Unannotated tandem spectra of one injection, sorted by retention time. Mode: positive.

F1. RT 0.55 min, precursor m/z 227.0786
mass,abundance
70.0133,42.7
83.9962,100.0
85.0000,4.6
116.0294,52.1
117.0323,3.9
120.0404,3.1
125.0321,37.7
126.0348,3.2
153.0667,7.8
181.0673,88.7
182.0701,9.7
209.0662,13.8
227.0800,4.1

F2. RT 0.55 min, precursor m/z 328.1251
mass,abundance
120.0406,100.0
132.0429,46.9
143.0228,9.0
144.0447,9.9
149.0247,8.6
161.0356,14.8
162.0583,11.8
166.0546,36.0
178.0562,10.8
246.0905,17.5
264.1033,62.5
265.1066,10.4
292.1003,39.4
310.1125,21.3

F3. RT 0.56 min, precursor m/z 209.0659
mass,abundance
91.0073,13.2
92.0048,6.2
94.0197,16.7
118.0240,59.2
119.0285,5.7
120.0041,45.5
125.0312,7.7
128.0119,6.6
132.0068,25.9
136.0387,16.9
146.0247,100.0
147.0278,7.0
174.0238,16.6
181.0679,5.6

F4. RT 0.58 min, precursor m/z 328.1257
mass,abundance
103.0107,10.0
120.0405,100.0
132.0429,43.2
143.0223,7.7
144.0446,9.0
149.0249,9.7
161.0359,12.5
162.0587,12.0
166.0544,35.9
246.0903,16.9
264.1031,52.5
265.1063,8.3
292.1000,31.8
310.1118,17.8

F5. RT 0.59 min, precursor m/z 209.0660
mass,abundance
91.0073,12.4
92.0040,4.1
94.0191,16.5
98.9640,4.8
118.0246,47.4
120.0044,43.9
125.0319,5.3
128.0114,6.0
132.0062,25.6
136.0384,17.3
146.0246,100.0
147.0280,8.5
174.0245,25.7
181.0663,5.6

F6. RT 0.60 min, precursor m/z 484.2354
mass,abundance
84.0325,11.4
116.0295,37.5
129.0639,92.6
195.0849,18.7
222.0995,31.7
227.0786,59.2
240.1117,78.3
241.1141,12.0
286.1216,28.4
323.1563,10.9
351.1538,41.5
369.1652,100.0
370.1687,19.9
484.2361,20.6

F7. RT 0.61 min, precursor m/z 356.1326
mass,abundance
70.0130,16.2
83.9964,50.9
86.0480,10.6
102.0104,23.3
116.0297,100.0
130.0125,23.0
141.0660,14.0
167.0499,28.5
181.0677,17.3
183.0832,12.0
195.0477,19.6
209.0668,10.5
213.0605,12.4
227.0799,23.3

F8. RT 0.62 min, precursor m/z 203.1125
mass,abundance
80.9970,9.5
82.0148,10.3
83.9963,12.0
86.0485,100.0
100.0315,9.0
109.0344,10.9
132.0634,29.5
152.9718,10.3
156.1046,40.9
157.1068,8.8
158.0360,10.6
175.0673,9.5
186.0823,11.1
187.0701,24.7

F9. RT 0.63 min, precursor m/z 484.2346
mass,abundance
84.0322,13.7
116.0296,34.8
129.0638,100.0
195.0851,17.8
222.0992,32.7
227.0786,57.8
240.1116,77.1
241.1146,11.6
286.1216,29.2
341.1686,11.1
351.1539,34.6
369.1654,90.8
370.1672,16.7
484.2351,20.4

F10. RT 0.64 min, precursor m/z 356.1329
mass,abundance
70.0133,14.4
83.9964,42.8
86.0480,7.3
102.0114,17.3
116.0294,100.0
129.0276,8.8
129.0633,7.3
130.0115,15.0
141.0656,9.7
167.0498,32.9
195.0477,15.8
211.0801,8.4
213.0622,14.2
227.0786,18.3

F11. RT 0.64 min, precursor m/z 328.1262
mass,abundance
83.9953,28.8
116.0294,44.5
120.0402,88.1
132.0424,74.8
140.0344,28.8
144.0450,29.2
149.0252,41.5
161.0350,23.5
166.0544,28.7
183.0829,39.6
246.0909,34.4
264.1031,100.0
292.1010,73.8
310.1113,26.4

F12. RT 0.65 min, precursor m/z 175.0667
mass,abundance
80.9959,5.3
105.0011,6.5
107.0187,8.9
108.0256,18.8
121.0358,21.2
125.0321,12.9
131.0219,28.0
132.0174,7.3
133.0250,11.7
137.9628,6.6
148.0522,46.4
155.9773,12.3
158.0372,29.3
175.0668,100.0

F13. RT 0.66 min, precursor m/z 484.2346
mass,abundance
84.0323,14.1
116.0295,41.4
129.0637,100.0
179.0883,10.5
195.0857,18.8
222.0997,32.4
227.0782,69.5
240.1117,74.7
286.1215,29.0
341.1689,10.9
351.1536,36.7
369.1650,91.3
370.1690,18.1
484.2364,18.6

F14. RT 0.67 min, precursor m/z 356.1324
mass,abundance
70.0132,10.7
83.9961,47.8
84.0321,8.1
102.0110,26.4
116.0294,100.0
129.0275,11.3
130.0117,10.6
141.0672,12.7
167.0496,36.7
183.0834,8.1
195.0485,23.5
211.0811,7.6
213.0620,11.4
227.0784,14.3

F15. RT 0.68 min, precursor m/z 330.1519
mass,abundance
72.0288,13.7
74.0092,10.5
83.9966,17.2
102.0103,12.3
104.9901,28.1
116.0296,32.0
120.0262,18.0
120.0397,22.6
132.0428,25.1
140.0341,26.7
149.0250,100.0
183.0827,51.8
264.1051,25.7
292.1006,13.4

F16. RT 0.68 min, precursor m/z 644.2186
mass,abundance
102.0112,52.7
181.0309,35.7
229.0940,57.2
254.0927,100.0
264.0782,91.9
282.0904,80.2
300.1017,38.1
310.0878,31.3
367.1136,29.3
393.1302,66.6
411.1414,85.6
429.1526,29.7
528.2290,27.0
546.2349,35.4

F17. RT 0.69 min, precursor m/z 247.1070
mass,abundance
69.9769,8.5
73.9725,30.7
83.9959,8.4
84.0331,6.8
86.0485,100.0
95.0165,6.0
98.0157,6.0
110.0285,34.3
132.0639,27.5
138.0531,6.0
141.0653,5.9
155.0839,15.2
156.0435,17.7
201.0966,8.8

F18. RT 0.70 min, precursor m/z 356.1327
mass,abundance
70.0128,12.7
83.9961,46.3
84.0314,6.3
102.0110,31.4
116.0293,100.0
129.0275,13.0
129.0641,10.8
130.0115,6.2
141.0665,9.8
167.0495,34.9
183.0846,8.2
195.0484,21.7
213.0612,13.0
227.0781,12.8

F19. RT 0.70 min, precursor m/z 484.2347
mass,abundance
116.0299,37.2
129.0633,100.0
179.0874,21.0
195.0849,16.0
207.0865,12.5
222.0996,25.3
227.0791,59.6
240.1116,69.1
286.1219,27.8
341.1667,13.0
351.1525,35.0
369.1655,86.9
370.1665,16.2
484.2356,20.1

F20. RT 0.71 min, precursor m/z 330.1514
mass,abundance
72.0290,12.9
83.9964,20.3
102.0103,12.1
104.9901,30.4
116.0289,28.3
120.0275,9.7
120.0396,11.8
132.0422,11.2
138.0547,14.1
140.0337,17.6
149.0247,100.0
183.0838,46.8
187.0807,8.5
264.1057,11.4

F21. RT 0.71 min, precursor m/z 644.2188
mass,abundance
102.0110,42.6
181.0305,31.6
199.0440,38.0
229.0951,61.8
254.0924,99.5
264.0775,100.0
282.0899,87.6
300.1024,39.9
310.0892,36.9
367.1133,31.0
393.1289,58.0
411.1417,88.0
429.1539,34.0
546.2386,40.4

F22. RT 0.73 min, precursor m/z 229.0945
mass,abundance
70.0124,11.3
72.0291,33.2
83.9961,100.0
84.9983,4.0
86.0489,5.2
118.0453,10.9
125.0319,14.8
138.0542,13.0
153.0668,3.6
155.0845,4.3
181.0677,32.5
182.0697,7.2
183.0836,18.9

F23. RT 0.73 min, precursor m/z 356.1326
mass,abundance
70.0127,13.5
83.9959,41.9
102.0107,26.5
116.0294,100.0
129.0268,10.6
129.0641,12.2
130.0112,6.2
141.0662,17.5
167.0495,39.8
183.0844,7.8
195.0488,25.2
211.0798,11.7
213.0605,13.2
227.0790,14.0

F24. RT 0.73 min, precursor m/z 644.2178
mass,abundance
102.0109,58.8
171.0456,33.2
181.0304,38.5
229.0943,57.2
247.1061,29.0
254.0930,97.9
264.0780,100.0
282.0895,91.0
300.1021,35.5
310.0892,36.3
393.1300,60.7
411.1421,79.0
429.1524,32.6
546.2393,44.5

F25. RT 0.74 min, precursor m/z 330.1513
mass,abundance
70.0127,9.8
72.0303,11.6
83.9970,13.0
86.0483,9.2
104.9904,30.2
116.0289,31.5
120.0264,12.9
127.0482,8.8
138.0543,9.3
140.0338,24.2
141.0666,10.6
149.0249,100.0
150.0291,9.2
183.0829,45.4

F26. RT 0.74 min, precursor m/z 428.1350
mass,abundance
83.9956,16.9
86.0489,11.6
102.0106,15.6
127.0848,11.7
133.9891,21.5
153.0307,17.6
155.0840,27.8
183.0829,100.0
184.0865,12.3
201.0963,34.2
229.0946,44.4
266.1305,75.9
267.1316,11.3
312.1410,39.1

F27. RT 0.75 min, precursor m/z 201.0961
mass,abundance
69.0188,6.5
84.0321,12.2
86.0481,25.4
98.9307,100.0
116.9444,72.8
118.9776,7.9
134.9577,46.1
137.0680,6.7
146.0344,17.5
150.0286,6.6
152.9730,40.9
155.0815,7.0
156.0560,7.2
175.0691,8.3

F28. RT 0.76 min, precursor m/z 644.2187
mass,abundance
102.0109,45.5
171.0456,27.3
199.0441,28.1
229.0944,58.9
254.0930,100.0
264.0782,85.9
282.0908,73.4
300.1023,43.8
310.0874,27.6
367.1137,29.1
393.1295,66.7
411.1419,70.2
429.1545,30.9
546.2375,41.7

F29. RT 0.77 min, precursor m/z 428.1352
mass,abundance
83.9963,17.2
86.0487,15.7
102.0105,25.4
133.9900,19.8
153.0325,12.5
155.0831,24.1
181.0299,15.3
183.0830,100.0
201.0960,37.5
229.0951,45.2
238.1310,14.8
266.1295,78.4
267.1311,16.5
312.1399,56.0

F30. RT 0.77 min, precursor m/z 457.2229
mass,abundance
72.0294,5.6
83.9959,12.6
118.0459,32.4
141.0661,11.3
169.0659,6.2
180.0458,9.7
183.0835,100.0
184.0852,8.8
209.0668,4.5
211.0814,41.2
212.0864,6.8
228.1106,12.7
229.0949,70.3
230.0990,7.8

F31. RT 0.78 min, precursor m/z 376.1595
mass,abundance
83.9964,94.9
86.0488,58.5
102.0108,93.7
116.0296,46.9
166.0534,33.1
181.0304,40.0
182.0152,31.3
183.0828,62.9
212.0659,30.9
216.0977,100.0
217.0567,54.4
293.1333,30.7
294.1304,30.1
341.1571,29.6

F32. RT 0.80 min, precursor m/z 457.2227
mass,abundance
72.0289,6.4
83.9960,14.3
118.0455,33.4
138.0552,4.7
141.0666,11.9
180.0465,17.1
183.0834,100.0
184.0869,11.0
211.0816,57.9
212.0832,6.8
227.0523,7.1
228.1090,19.2
229.0946,74.8
230.0983,10.6

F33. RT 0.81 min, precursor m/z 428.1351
mass,abundance
83.9958,17.3
102.0110,23.4
127.0843,19.4
133.9898,20.9
146.0246,19.8
155.0844,35.4
183.0840,100.0
188.0424,83.7
201.0968,45.5
205.0707,20.9
229.0946,38.5
266.1300,80.6
267.1314,21.0
312.1400,54.0

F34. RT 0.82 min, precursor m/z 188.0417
mass,abundance
80.0002,9.9
91.0073,23.4
115.0126,41.0
116.0182,7.2
117.0168,22.4
118.0245,100.0
119.0277,6.9
139.0499,5.5
142.0291,29.8
143.0366,91.6
144.0442,30.8
145.0427,7.6
146.0243,33.7
170.0286,10.7

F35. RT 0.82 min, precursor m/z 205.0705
mass,abundance
91.0075,8.5
115.0130,20.6
117.0175,16.2
118.0245,100.0
130.0267,20.2
132.0427,32.9
142.0290,24.5
143.0366,53.0
144.0446,45.0
146.0247,92.5
147.0280,7.3
159.0583,17.1
170.0285,18.5
188.0415,14.7

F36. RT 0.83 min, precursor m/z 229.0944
mass,abundance
72.0295,32.5
83.9960,100.0
84.0321,3.6
84.9951,7.7
112.9925,5.1
113.0652,18.5
118.0261,3.4
118.0459,12.0
138.0554,12.0
141.0657,31.2
155.0836,5.7
169.0645,5.3
183.0826,21.7
211.0813,3.8

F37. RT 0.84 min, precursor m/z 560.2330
mass,abundance
116.0295,19.5
120.0255,5.7
146.0248,8.9
159.0586,4.2
183.0828,6.9
188.0416,100.0
189.0461,11.5
205.0705,23.6
206.0751,3.5
241.0584,3.9

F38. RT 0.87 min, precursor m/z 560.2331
mass,abundance
116.0299,19.1
120.0252,8.0
146.0249,9.4
159.0588,3.3
183.0832,6.8
186.0953,3.3
188.0418,100.0
189.0448,11.7
205.0709,21.8
241.0587,3.8

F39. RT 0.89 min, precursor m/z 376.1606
mass,abundance
83.9962,67.7
86.0486,39.6
102.0109,95.5
116.0291,20.1
132.0635,26.8
154.0160,17.1
181.0308,23.2
182.0154,42.5
197.1019,22.4
199.0439,33.5
217.0567,100.0
243.1119,19.9
245.0552,17.9
294.1284,22.1

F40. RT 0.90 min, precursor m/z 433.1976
mass,abundance
102.0120,3.1
144.0443,3.9
145.0247,4.5
146.0246,24.3
159.0580,5.9
173.0248,4.2
188.0415,100.0
189.0445,14.1
205.0701,25.4
206.0735,3.6

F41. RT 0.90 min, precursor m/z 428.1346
mass,abundance
83.9957,19.0
86.0475,14.0
102.0108,26.6
127.0840,16.8
133.9894,19.6
155.0840,33.1
181.0302,13.8
183.0831,100.0
188.0415,21.2
201.0968,36.4
229.0941,31.1
238.1332,19.7
266.1305,95.8
312.1396,56.1

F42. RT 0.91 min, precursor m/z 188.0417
mass,abundance
80.0000,44.7
91.0078,28.4
115.0127,50.2
117.0163,20.6
118.0242,100.0
121.0361,26.3
122.0432,22.7
139.0504,28.4
142.0288,32.8
143.0365,92.1
144.0435,33.9
145.0408,29.2
146.0254,32.8
162.0692,21.6

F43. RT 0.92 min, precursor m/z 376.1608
mass,abundance
83.9962,58.0
86.0484,27.8
102.0109,100.0
130.0112,14.0
132.0638,32.8
181.0308,19.4
182.0151,30.1
197.1005,27.7
199.0442,26.4
212.0665,14.4
217.0565,90.3
243.1118,18.3
245.0552,19.3
294.1273,15.0

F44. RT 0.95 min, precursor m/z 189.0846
mass,abundance
80.0003,25.3
115.0130,12.6
116.0092,19.0
118.0243,38.1
121.0359,12.6
122.0434,12.2
139.0503,21.2
142.0290,11.6
143.0359,28.4
144.0089,19.5
145.0411,16.3
146.0255,15.2
162.0223,100.0
189.0855,69.3

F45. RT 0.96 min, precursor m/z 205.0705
mass,abundance
91.0076,9.2
115.0128,22.1
117.0184,15.8
118.0246,93.4
119.0273,8.5
130.0263,17.8
132.0430,34.0
142.0290,21.1
143.0370,51.9
144.0447,45.0
146.0244,100.0
159.0584,14.5
170.0286,21.6
188.0418,12.9

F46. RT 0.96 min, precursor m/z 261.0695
mass,abundance
83.9960,100.0
86.0487,37.8
98.9303,40.0
104.0096,18.8
111.0125,13.2
116.9447,28.5
130.0124,23.8
132.0638,13.4
132.9951,17.6
134.9588,14.0
139.0141,13.3
167.0495,95.2
195.0481,63.7
213.0612,14.3

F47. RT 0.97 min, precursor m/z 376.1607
mass,abundance
83.9960,66.0
86.0486,30.1
102.0108,93.1
130.0111,14.6
132.0638,31.0
154.0164,17.9
166.0541,12.6
171.0457,12.1
182.0159,27.8
197.1002,28.7
199.0440,26.5
217.0568,100.0
243.1118,14.0
245.0546,19.1

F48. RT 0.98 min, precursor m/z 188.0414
mass,abundance
79.9999,12.1
91.0083,8.8
115.0127,23.1
116.0086,30.7
118.0242,49.0
121.0353,8.0
139.0503,9.1
142.0291,14.8
143.0367,41.7
144.0086,19.1
144.0441,14.9
146.0247,18.4
147.0446,8.0
162.0225,100.0

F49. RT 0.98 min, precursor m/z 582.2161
mass,abundance
167.0497,100.0
180.0466,13.0
195.0486,99.9
199.0808,14.8
210.0981,24.0
227.0785,22.3
229.0950,13.2
296.1073,15.1
324.1035,43.6
344.1680,41.5
367.1497,16.8
441.1910,29.2
484.2354,93.4
485.2369,28.0

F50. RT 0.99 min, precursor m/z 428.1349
mass,abundance
83.9956,15.3
86.0482,13.1
102.0107,19.0
127.0836,14.1
153.0307,16.3
155.0836,33.2
181.0299,14.1
183.0837,100.0
201.0964,33.8
229.0940,39.4
266.1304,97.2
267.1330,13.5
284.1413,12.3
312.1401,66.7

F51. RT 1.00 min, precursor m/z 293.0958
mass,abundance
83.9957,18.2
86.0489,4.3
91.0085,4.3
119.0090,13.0
120.0399,15.7
123.0045,18.8
136.0384,100.0
137.0414,7.3
147.0079,7.3
158.0261,4.4
165.0222,32.3
182.0511,10.8
202.0588,6.8
247.0862,5.4

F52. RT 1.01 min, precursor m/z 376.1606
mass,abundance
83.9961,61.5
86.0483,34.1
102.0108,100.0
130.0107,11.5
132.0639,32.6
154.0156,14.5
172.0296,10.9
181.0296,10.4
182.0158,37.5
197.1009,24.3
199.0438,20.1
217.0568,83.6
243.1129,14.3
245.0536,10.8

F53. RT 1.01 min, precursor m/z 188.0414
mass,abundance
80.0008,12.6
88.9914,7.4
91.0082,12.9
115.0127,24.5
116.0085,27.3
117.0174,11.4
118.0247,60.1
139.0501,8.0
142.0283,20.6
143.0368,61.8
144.0084,29.6
144.0444,17.4
146.0248,19.0
162.0221,100.0

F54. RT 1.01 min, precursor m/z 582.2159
mass,abundance
167.0494,92.3
195.0487,86.9
196.0523,11.8
199.0802,19.0
210.0977,22.6
227.0787,21.8
238.0955,11.8
296.1050,12.8
324.1044,43.3
344.1680,43.8
367.1490,18.6
441.1904,23.0
484.2355,100.0
485.2366,25.9

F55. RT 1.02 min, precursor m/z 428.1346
mass,abundance
83.9959,19.0
86.0490,17.3
102.0107,27.6
110.0536,15.6
127.0827,19.4
153.0315,17.8
155.0840,33.3
183.0832,94.5
201.0960,49.1
229.0939,33.0
266.1304,100.0
267.1324,17.1
312.1405,62.9
313.1435,11.6

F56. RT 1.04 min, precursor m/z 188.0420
mass,abundance
80.0005,9.9
88.9918,9.8
91.0080,12.7
115.0125,25.6
116.0085,21.4
117.0187,9.8
118.0248,75.0
119.0277,6.1
142.0286,20.2
143.0360,43.3
144.0089,26.3
144.0445,21.5
146.0261,16.4
162.0229,100.0

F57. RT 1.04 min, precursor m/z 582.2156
mass,abundance
167.0491,100.0
195.0483,88.5
196.0504,12.3
199.0793,14.1
210.0989,25.6
227.0788,23.0
229.0951,10.6
296.1078,12.9
324.1051,34.4
344.1682,33.7
367.1490,18.6
441.1901,20.9
484.2348,93.8
485.2380,28.6

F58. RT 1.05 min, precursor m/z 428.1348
mass,abundance
83.9964,13.1
86.0487,12.8
102.0111,21.4
110.0534,13.1
127.0838,17.6
153.0322,15.0
155.0840,29.2
183.0834,100.0
201.0966,38.3
229.0947,36.1
238.1303,18.2
266.1306,90.5
267.1328,16.2
312.1393,64.1

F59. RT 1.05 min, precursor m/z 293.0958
mass,abundance
83.9963,17.2
91.0075,4.3
119.0095,14.7
120.0398,7.4
123.0051,14.5
136.0385,100.0
137.0414,7.6
147.0087,12.4
158.0269,8.4
165.0221,34.2
166.0258,3.4
182.0518,12.7
202.0589,4.9
247.0878,4.7

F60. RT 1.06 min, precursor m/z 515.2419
mass,abundance
70.0127,9.1
127.0475,9.4
141.0659,6.6
148.0245,3.6
155.0471,27.4
169.0654,4.9
186.0945,16.3
187.0796,4.7
202.0542,3.2
205.0566,9.6
285.1024,5.4
302.1180,100.0
303.1211,14.9

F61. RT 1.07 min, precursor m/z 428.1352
mass,abundance
83.9962,20.4
86.0490,13.5
102.0109,29.6
110.0538,14.1
127.0834,17.6
153.0316,19.5
155.0841,39.4
181.0306,13.7
183.0832,100.0
201.0959,39.6
229.0944,25.8
238.1331,15.9
266.1305,87.7
312.1393,51.5

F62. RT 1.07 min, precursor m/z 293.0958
mass,abundance
83.9963,22.8
84.0326,4.5
91.0077,3.5
119.0088,16.3
120.0407,10.8
123.0045,17.5
136.0384,100.0
137.0416,7.4
147.0084,7.9
158.0259,7.8
165.0225,36.1
182.0511,13.0
202.0576,7.1
247.0869,9.0

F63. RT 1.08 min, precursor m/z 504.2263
mass,abundance
83.9963,13.8
102.0108,13.7
129.0281,14.3
132.0644,27.1
133.0231,76.3
171.0445,15.0
187.0787,100.0
197.1011,26.1
199.0437,30.2
217.0561,23.7
227.0432,17.4
243.1119,42.4
244.0708,58.1
245.0557,12.9

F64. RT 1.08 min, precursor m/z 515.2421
mass,abundance
70.0132,10.5
127.0477,9.3
141.0657,4.6
148.0257,5.7
155.0473,21.9
169.0655,5.7
186.0947,17.1
187.0792,4.8
205.0559,9.6
285.1012,3.7
302.1183,100.0
303.1204,16.1

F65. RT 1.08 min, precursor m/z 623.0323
mass,abundance
289.9257,5.1
331.9406,7.5
351.9478,6.2
393.9598,15.7
413.9671,13.4
415.9628,9.7
455.9793,13.9
457.9763,5.1
475.9868,17.0
477.9830,31.7
540.0023,82.4
541.0063,7.7
558.0139,29.8
623.0317,100.0

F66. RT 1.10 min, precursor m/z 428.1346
mass,abundance
83.9960,26.0
86.0492,17.0
102.0111,23.2
110.0537,18.2
127.0841,19.1
155.0838,39.3
181.0312,14.6
183.0832,100.0
201.0957,34.9
229.0942,28.9
238.1315,13.3
266.1299,89.7
267.1326,12.6
312.1389,53.3

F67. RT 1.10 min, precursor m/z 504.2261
mass,abundance
83.9966,12.2
102.0110,11.2
129.0279,13.0
132.0640,15.2
133.0230,75.8
171.0448,14.8
187.0782,100.0
197.1004,22.3
199.0433,23.0
216.0735,11.6
217.0583,21.2
243.1122,46.1
244.0708,58.1
245.0584,13.6

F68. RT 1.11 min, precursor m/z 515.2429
mass,abundance
70.0129,10.2
127.0481,8.2
141.0654,5.4
148.0253,6.0
155.0479,24.6
169.0650,5.6
186.0946,18.1
187.0793,5.8
205.0554,9.6
285.1025,4.0
302.1186,100.0
303.1198,14.1

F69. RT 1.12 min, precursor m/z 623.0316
mass,abundance
289.9262,4.0
331.9396,5.8
351.9453,6.7
393.9604,15.3
413.9663,11.0
415.9627,11.4
455.9801,15.4
457.9764,4.8
475.9883,15.4
477.9839,30.2
540.0023,73.1
541.0046,7.6
558.0148,28.6
623.0321,100.0

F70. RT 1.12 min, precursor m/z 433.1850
mass,abundance
83.9966,40.0
86.0490,30.0
102.0109,100.0
130.0131,20.2
132.0634,48.4
145.0259,72.1
147.0770,18.2
159.0435,22.8
173.0246,72.2
187.0412,23.3
197.1014,54.4
243.1106,47.9
274.0839,18.4
302.0801,44.1

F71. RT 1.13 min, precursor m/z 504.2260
mass,abundance
83.9959,15.7
102.0107,18.7
129.0270,17.0
132.0637,21.6
133.0232,84.4
182.0158,15.9
187.0790,100.0
197.1005,23.7
199.0436,29.4
217.0569,24.6
227.0428,14.1
243.1116,54.3
244.0707,61.8
373.1250,13.4

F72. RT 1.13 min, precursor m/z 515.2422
mass,abundance
70.0133,12.4
127.0480,8.5
141.0661,5.2
155.0477,23.0
169.0660,5.4
186.0949,15.9
187.0793,5.4
205.0554,11.0
211.0813,4.0
284.1060,3.5
285.1021,4.2
302.1180,100.0
303.1198,16.5

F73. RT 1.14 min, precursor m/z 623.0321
mass,abundance
289.9267,4.0
331.9387,7.9
351.9474,6.1
393.9611,16.0
395.9591,3.9
413.9663,10.0
415.9640,11.5
455.9806,14.2
475.9876,16.6
477.9839,28.7
540.0040,81.3
541.0070,8.1
558.0143,23.8
623.0327,100.0

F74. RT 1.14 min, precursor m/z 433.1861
mass,abundance
83.9956,42.7
86.0488,29.8
102.0108,100.0
116.0304,28.8
127.0107,23.6
132.0634,48.9
145.0253,87.4
159.0438,25.0
173.0247,96.3
187.0423,46.7
197.1002,69.4
199.0468,24.0
243.1115,90.3
302.0801,45.3

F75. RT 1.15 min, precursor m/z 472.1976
mass,abundance
83.9970,10.3
86.0487,7.5
102.0110,26.8
112.9911,7.2
130.0124,9.0
133.0226,26.0
136.0390,7.1
141.0659,23.3
169.0649,35.4
211.0813,100.0
212.0859,14.2
227.0421,19.4
244.0720,8.6
340.1382,7.4

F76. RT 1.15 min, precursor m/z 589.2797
mass,abundance
110.0289,9.1
183.0836,9.0
187.0793,100.0
203.0391,15.0
269.0562,10.1
285.1014,11.2
286.0851,57.6
304.0995,28.8
357.1667,12.2
363.1637,14.3
375.1741,18.7
385.1620,19.1
403.1723,8.9
589.2803,16.1

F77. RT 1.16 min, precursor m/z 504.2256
mass,abundance
83.9961,18.1
102.0107,11.6
129.0278,17.6
132.0637,18.2
133.0229,74.5
171.0448,13.0
182.0161,11.7
187.0785,100.0
197.1012,27.1
199.0437,25.6
217.0571,25.0
227.0423,12.4
243.1119,40.6
244.0708,57.6

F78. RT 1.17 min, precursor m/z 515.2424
mass,abundance
70.0131,11.6
127.0471,9.7
141.0664,5.9
148.0261,4.4
155.0478,26.6
169.0660,7.6
186.0945,21.7
187.0782,6.9
205.0552,11.0
284.1050,3.4
285.1009,5.1
302.1183,100.0
303.1203,14.8
385.2059,4.2

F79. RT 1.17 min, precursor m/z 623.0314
mass,abundance
289.9254,4.0
331.9384,6.5
351.9462,6.8
393.9599,13.1
413.9669,7.5
415.9639,10.2
455.9790,13.0
457.9790,4.5
475.9850,15.3
477.9837,30.5
540.0030,79.1
541.0073,7.6
558.0150,28.4
623.0322,100.0

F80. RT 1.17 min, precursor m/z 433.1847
mass,abundance
83.9954,40.6
86.0493,36.3
102.0112,100.0
126.0154,27.3
127.0107,32.3
132.0636,62.1
145.0250,87.4
173.0249,87.0
187.0431,36.1
197.1008,61.7
199.0439,29.1
217.0592,26.1
243.1111,70.1
302.0804,29.4

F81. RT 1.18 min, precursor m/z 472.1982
mass,abundance
83.9958,8.2
102.0110,25.5
112.9920,5.9
113.0669,8.0
130.0125,9.0
133.0223,33.2
136.0379,5.8
141.0658,27.3
169.0645,22.4
211.0822,100.0
212.0844,15.1
227.0415,15.0
229.0968,5.7
244.0714,7.6

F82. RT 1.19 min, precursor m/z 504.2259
mass,abundance
83.9961,12.5
102.0111,12.4
129.0273,17.3
132.0637,21.5
133.0231,77.3
171.0449,12.1
182.0152,15.4
187.0787,100.0
197.1001,21.9
199.0441,25.0
216.0730,11.8
217.0573,16.8
243.1123,44.5
244.0706,54.0

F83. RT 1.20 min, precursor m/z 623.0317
mass,abundance
289.9271,4.2
331.9386,7.1
351.9462,6.0
393.9607,13.2
413.9680,11.0
415.9635,12.0
455.9802,11.6
457.9747,4.0
475.9870,18.7
477.9843,29.9
540.0029,79.0
541.0034,7.3
558.0153,26.1
623.0319,100.0

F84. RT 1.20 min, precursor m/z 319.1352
mass,abundance
72.0294,18.7
83.9960,13.5
86.0473,3.6
102.0118,6.8
130.0116,16.9
132.0650,4.3
142.0513,4.9
144.0665,100.0
148.0249,18.8
159.0448,11.3
172.0675,4.3
255.1183,4.0

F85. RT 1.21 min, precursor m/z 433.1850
mass,abundance
102.0109,100.0
116.0293,51.5
126.0156,41.3
132.0640,52.2
145.0250,95.3
159.0423,41.7
171.0449,45.9
173.0247,95.3
187.0415,48.6
197.0997,75.5
199.0444,67.7
243.1117,76.4
274.0835,39.7
302.0823,64.0

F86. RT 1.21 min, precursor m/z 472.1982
mass,abundance
83.9953,9.2
86.0478,6.7
102.0109,27.0
112.9932,5.5
130.0112,5.5
133.0233,20.4
141.0656,31.9
148.0258,5.4
169.0648,27.0
211.0818,100.0
212.0845,10.3
227.0426,16.5
244.0693,8.0
312.1393,5.2

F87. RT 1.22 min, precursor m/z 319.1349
mass,abundance
72.0295,17.6
83.9958,12.0
102.0116,8.4
130.0105,13.0
144.0660,100.0
145.0694,5.6
148.0253,16.6

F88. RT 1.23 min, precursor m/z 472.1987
mass,abundance
83.9956,7.9
102.0111,27.6
112.9927,6.4
130.0122,5.8
133.0234,26.2
141.0662,22.6
148.0251,5.1
169.0658,30.3
211.0815,100.0
212.0849,12.3
227.0435,9.2
229.0947,6.4
244.0697,8.8
312.1334,4.0

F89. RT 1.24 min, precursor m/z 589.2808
mass,abundance
187.0783,100.0
217.0575,11.1
285.1018,9.2
286.0852,53.8
304.0980,21.3
341.1186,9.1
346.1377,20.4
363.1645,13.9
375.1766,13.5
385.1596,10.9
403.1698,11.3
446.2073,9.7
474.2049,17.7
589.2743,19.8

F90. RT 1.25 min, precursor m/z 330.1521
mass,abundance
72.0294,10.1
83.9962,6.2
86.0485,10.9
102.0102,4.9
104.9904,29.0
116.0288,19.1
141.0657,8.9
142.0491,7.8
149.0246,100.0
150.0272,9.4
186.0951,5.6
187.0787,28.2
197.1017,13.5
217.0956,4.3

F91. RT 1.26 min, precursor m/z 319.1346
mass,abundance
72.0296,19.0
83.9963,16.8
102.0110,15.2
130.0099,13.2
142.0492,5.2
144.0655,100.0
145.0705,4.7
148.0249,21.8
172.0659,3.2

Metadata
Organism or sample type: Photobacterium galatheae
Instrument: impact HD
Study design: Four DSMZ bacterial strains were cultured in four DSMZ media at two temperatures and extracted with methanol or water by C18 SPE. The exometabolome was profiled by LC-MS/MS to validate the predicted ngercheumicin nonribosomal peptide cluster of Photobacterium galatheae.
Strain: DSM 100496
Medium: DSMZ medium 535
Setting: growth temperature 28 C
Extract: water
Study: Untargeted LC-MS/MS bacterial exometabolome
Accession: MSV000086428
